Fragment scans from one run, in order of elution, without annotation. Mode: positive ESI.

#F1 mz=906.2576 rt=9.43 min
221.0843: 42, 281.0515: 45, 295.1036: 17, 341.0182: 59, 355.0706: 164, 415.0372: 17, 429.0892: 244, 503.1082: 24, 889.2330: 17, 906.2590: 999

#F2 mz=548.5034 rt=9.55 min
102.1257: 62, 107.0508: 205, 149.0596: 783, 163.1064: 146, 167.0684: 331, 419.3491: 999, 475.4117: 876, 489.2612: 67, 531.4039: 515, 531.4686: 211

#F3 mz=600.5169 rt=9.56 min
102.1288: 166, 327.2542: 519, 355.2757: 227, 383.3062: 97, 383.3249: 175, 411.3461: 433, 439.3764: 985, 505.1469: 45, 600.5148: 999

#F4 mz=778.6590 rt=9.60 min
221.0473: 119, 237.0418: 91, 473.3293: 170, 479.3044: 45, 491.3388: 177, 725.6121: 50, 731.5903: 54, 743.6177: 999, 761.6292: 252, 778.6566: 729

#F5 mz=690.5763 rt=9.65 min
149.1298: 24, 177.0907: 30, 191.1102: 27, 191.1766: 28, 219.1408: 33, 453.3391: 41, 630.2854: 30, 673.4951: 131, 673.5538: 168, 690.5788: 999

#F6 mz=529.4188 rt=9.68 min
59.0628: 999, 139.1231: 457, 381.0226: 390, 384.3204: 343, 413.2651: 330, 425.0208: 206, 469.1086: 596, 469.2124: 717, 469.2935: 217, 512.3768: 212

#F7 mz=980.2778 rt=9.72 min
221.0844: 35, 281.0516: 77, 299.0622: 18, 341.0188: 38, 355.0704: 102, 415.0371: 26, 429.0891: 152, 503.1082: 131, 963.2506: 24, 980.2789: 999

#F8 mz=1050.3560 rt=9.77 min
88.1136: 477, 919.5281: 64, 981.4107: 132, 990.5510: 33, 996.6614: 66, 1050.3462: 999

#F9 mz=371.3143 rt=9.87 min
59.0625: 91, 129.0550: 85, 164.9532: 97, 166.9504: 299, 184.9633: 109, 266.9706: 61, 266.9974: 120, 268.9780: 999, 288.9481: 122, 371.3126: 107

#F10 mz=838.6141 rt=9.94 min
509.2399: 41, 521.2562: 124, 761.5080: 999, 761.5504: 68, 773.5399: 986, 791.5515: 564, 803.5937: 117, 809.5595: 127, 821.4517: 61, 821.5921: 76

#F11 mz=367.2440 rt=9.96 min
88.1114: 57, 220.9700: 234, 247.0089: 88, 263.0181: 136, 265.9870: 140, 279.0923: 56, 280.0977: 224, 284.9233: 48, 322.9673: 51, 367.2475: 999

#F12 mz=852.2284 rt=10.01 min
547.7643: 257, 548.7726: 299, 549.7682: 111, 611.8777: 103, 611.9079: 75, 612.8787: 96, 612.8969: 64, 800.6149: 98, 816.6523: 68, 852.2247: 999

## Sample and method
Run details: run type: standard; material: lipid standards; method: positive mode
Study: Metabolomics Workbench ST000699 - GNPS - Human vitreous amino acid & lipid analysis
